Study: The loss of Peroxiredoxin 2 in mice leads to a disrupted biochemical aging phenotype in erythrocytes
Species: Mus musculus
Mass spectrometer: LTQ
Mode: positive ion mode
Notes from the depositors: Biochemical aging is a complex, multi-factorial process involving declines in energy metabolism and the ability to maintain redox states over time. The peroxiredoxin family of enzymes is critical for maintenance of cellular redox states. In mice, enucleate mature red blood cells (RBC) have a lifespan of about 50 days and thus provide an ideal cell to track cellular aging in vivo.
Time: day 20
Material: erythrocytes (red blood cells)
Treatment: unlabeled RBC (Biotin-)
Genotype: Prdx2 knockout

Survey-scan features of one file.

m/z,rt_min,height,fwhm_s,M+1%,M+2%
643.7,5.50,1.6e4,3,-,-
707.5,5.50,1.5e4,5,-,-
658.2,5.50,1.5e4,3,-,-
517.4,5.50,1.5e4,7,-,-
692.7,5.50,1.3e4,3,-,-
222.3,5.50,1.2e4,7,-,-
622.3,5.51,6.4e4,8,-,-
639.3,5.51,4.5e4,5,-,-
832.3,5.51,3.1e4,2,-,-
187.1,5.51,2.7e4,6,-,-
799.6,5.51,2.4e4,3,-,-
864.5,5.51,2.0e4,6,62,-
516.3,5.51,1.8e4,4,-,-
170.2,5.51,1.7e4,5,-,-
842.5,5.51,1.5e4,5,-,-
532.3,5.51,1.3e4,4,-,-
848.8,5.51,1.2e4,4,-,-
191.2,5.51,1.1e4,17,-,-
425.5,5.51,6.6e4,4,-,-
609.5,5.51,3.0e4,3,62,-
404.1,5.51,2.9e4,4,-,-
611.5,5.51,2.6e4,4,-,-
755.1,5.51,2.6e4,6,-,-
497.8,5.51,2.2e4,3,-,-
763.6,5.51,1.8e4,6,-,-
728.5,5.51,1.5e4,3,-,-
527.4,5.51,1.1e4,6,-,-
759.5,5.52,2.4e4,10,-,-
687.5,5.52,1.9e4,5,-,-
696.2,5.52,1.8e4,7,-,-
214.3,5.52,1.6e4,6,-,-
902.5,5.52,1.6e4,2,-,-
751.6,5.52,1.4e4,3,-,-
874.5,5.52,1.4e4,4,-,-
486.3,5.52,1.4e4,5,-,-
873.4,5.52,1.3e4,4,-,-
691.8,5.52,1.2e4,4,-,-
613.3,5.53,5.5e4,7,-,-
824.2,5.53,4.2e4,5,-,-
963.3,5.53,3.2e4,4,-,-
449.4,5.53,3.2e4,2,-,-
695.3,5.53,1.9e4,6,-,-
819.5,5.53,1.9e4,4,-,-
482.2,5.53,1.8e4,5,-,-
862.3,5.53,1.6e4,4,-,-
296.2,5.53,1.5e4,5,-,-
116.2,5.53,1.1e4,5,-,-
615.2,5.53,1.0e4,3,-,-
641.7,5.53,1.0e4,4,-,-
644.5,5.53,4.2e4,4,-,-
765.1,5.53,2.8e4,4,-,-
850.4,5.53,2.2e4,2,-,-
485.3,5.53,1.7e4,15,-,-
619.6,5.53,1.5e4,3,-,-
626.1,5.53,1.4e4,4,-,-
750.7,5.53,1.4e4,2,-,-
502.0,5.53,1.3e4,3,-,-
985.5,5.53,1.1e4,3,-,-
636.5,5.54,5.5e4,2,-,-
337.3,5.54,5.0e4,2,-,-
600.4,5.54,4.5e4,1,35,-
794.5,5.54,4.4e4,12,-,-
621.5,5.54,2.8e4,6,-,-
760.5,5.54,2.5e4,10,-,-
530.2,5.54,2.4e4,2,-,-
282.3,5.54,2.1e4,6,-,-
830.8,5.54,2.1e4,5,-,-
572.4,5.54,2.0e4,10,-,-
235.1,5.54,2.0e4,5,-,-
779.1,5.54,1.7e4,4,-,-
525.8,5.54,1.7e4,3,-,-
780.4,5.54,1.7e4,4,-,-
788.3,5.54,1.7e4,2,-,-
907.4,5.54,1.5e4,3,-,-
512.4,5.55,5.7e4,2,-,-
636.7,5.55,3.9e4,7,-,-
469.4,5.55,3.6e4,2,-,-
832.5,5.55,3.5e4,3,-,-
682.2,5.55,3.4e4,4,-,-
856.5,5.55,3.4e4,4,66,-
556.2,5.55,3.2e4,2,-,-
685.5,5.55,3.2e4,5,54,-
744.6,5.55,3.1e4,8,-,-
378.4,5.55,3.1e4,2,-,-
798.5,5.55,2.9e4,4,-,-
315.1,5.55,2.9e4,3,-,-
754.1,5.55,2.7e4,6,-,-
841.6,5.55,2.6e4,5,-,-
628.4,5.55,2.3e4,3,-,-
473.4,5.55,2.0e4,5,-,-
878.1,5.55,1.9e4,3,-,-
729.8,5.55,1.9e4,6,-,-
379.5,5.55,1.8e4,4,-,-
797.6,5.55,1.7e4,8,-,-
462.3,5.55,1.7e4,2,-,-
192.2,5.55,1.7e4,10,-,-
483.4,5.55,1.6e4,4,-,-
193.1,5.55,1.5e4,3,-,-
688.5,5.55,1.4e4,3,-,-
237.2,5.55,1.3e4,4,-,-
902.0,5.55,1.2e4,4,-,-
847.5,5.55,1.2e4,2,-,-
750.0,5.55,1.2e4,3,-,-
249.2,5.55,1.2e4,4,-,-
145.1,5.55,1.0e4,7,-,-
435.7,5.55,5.9e4,4,-,-
424.3,5.55,4.6e4,2,-,-
412.3,5.55,4.0e4,2,-,-
468.3,5.55,4.0e4,2,-,-
791.4,5.55,3.7e4,8,-,-
229.4,5.55,2.3e4,2,-,-
291.3,5.55,1.3e4,5,-,-
248.1,5.55,1.1e4,12,-,-
665.5,5.56,6.5e4,3,33,-
810.5,5.56,6.3e4,5,-,-
963.9,5.56,3.3e4,2,-,-
828.7,5.56,2.7e4,4,-,-
496.3,5.56,2.4e4,4,-,-
423.6,5.56,2.1e4,4,-,-
785.4,5.56,1.8e4,3,-,-
606.6,5.56,1.8e4,2,-,-
495.0,5.56,1.4e4,3,-,-
305.2,5.56,1.4e4,2,-,-
862.6,5.56,1.3e4,3,-,-
720.2,5.56,1.3e4,3,-,-
570.1,5.56,1.2e4,2,-,-
577.4,5.56,1.2e4,3,-,-
447.3,5.57,3.5e4,3,-,-
769.4,5.57,2.4e4,8,59,-
879.9,5.57,1.5e4,3,-,-
831.4,5.57,1.4e4,4,-,-
683.4,5.57,1.3e4,3,-,-
537.3,5.57,1.3e4,5,-,-
911.3,5.57,9.2e3,2,-,-
843.5,5.57,8.9e3,5,-,-
657.3,5.57,2.2e4,2,-,-
351.3,5.57,2.0e4,6,-,-
289.2,5.57,1.1e4,3,-,-
844.4,5.57,8.5e3,5,-,-
270.3,5.58,4.9e4,2,-,-
745.5,5.58,3.3e4,5,-,-
803.3,5.58,2.0e4,6,-,-
479.5,5.58,1.1e4,3,-,-
271.3,5.59,2.6e4,3,-,-
864.7,5.59,1.8e4,5,-,-
768.3,5.59,3.9e4,6,-,-
453.9,5.59,3.0e4,2,-,-
685.9,5.59,1.4e4,2,-,-
679.3,5.59,1.4e4,3,-,-
748.8,5.59,9.3e3,3,-,-
792.4,5.60,6.5e4,6,57,-
828.5,5.60,5.4e4,7,-,-
328.3,5.60,2.1e4,8,-,-
706.5,5.61,3.8e4,4,42,-
746.3,5.61,1.7e4,4,-,-
494.3,5.61,1.1e4,2,-,-
219.1,5.61,1.1e4,10,-,-
275.6,5.61,8.3e3,2,-,-
724.9,5.62,2.6e4,4,-,-
710.7,5.62,1.1e4,4,-,-
714.6,5.63,2.3e4,4,-,-
570.4,5.63,2.1e4,2,-,-
403.5,5.63,1.5e4,8,-,-
468.1,5.63,1.4e4,2,-,-
614.4,5.63,1.4e4,6,-,-
404.5,5.63,1.2e4,4,-,-
658.4,5.63,1.0e4,4,-,-
787.8,5.63,1.0e4,2,-,-
717.2,5.63,1.0e4,2,-,-
498.0,5.63,5.6e4,2,31,-
692.3,5.63,3.6e4,3,-,-
708.4,5.63,3.2e4,4,37,-
739.4,5.63,1.6e4,3,-,-
700.3,5.63,9.7e3,4,-,-
439.3,5.64,3.5e4,4,-,-
526.4,5.64,2.0e4,2,-,-
237.4,5.64,1.3e4,2,-,-
764.3,5.65,6.5e4,4,64,-
786.6,5.65,2.0e4,3,-,-
363.4,5.65,3.3e4,3,-,-
438.3,5.65,3.2e4,2,-,-
164.2,5.65,2.6e4,5,-,-
738.4,5.65,2.6e4,2,-,-
693.3,5.65,2.5e4,3,-,-
256.2,5.65,2.3e4,5,-,-
231.3,5.65,1.7e4,2,-,-
664.1,5.65,1.5e4,3,-,-
190.2,5.65,1.2e4,2,-,-
716.4,5.65,1.1e4,3,-,-
263.2,5.65,1.0e4,5,-,-
758.5,5.66,5.2e4,10,-,-
399.3,5.66,3.7e4,2,-,-
350.3,5.66,3.3e4,2,-,-
413.4,5.66,2.6e4,4,-,-
314.2,5.66,2.3e4,4,-,-
317.3,5.66,2.1e4,4,-,-
273.2,5.66,2.1e4,3,-,-
370.3,5.66,2.1e4,6,-,-
831.9,5.66,1.8e4,4,-,-
292.2,5.66,1.6e4,4,-,-
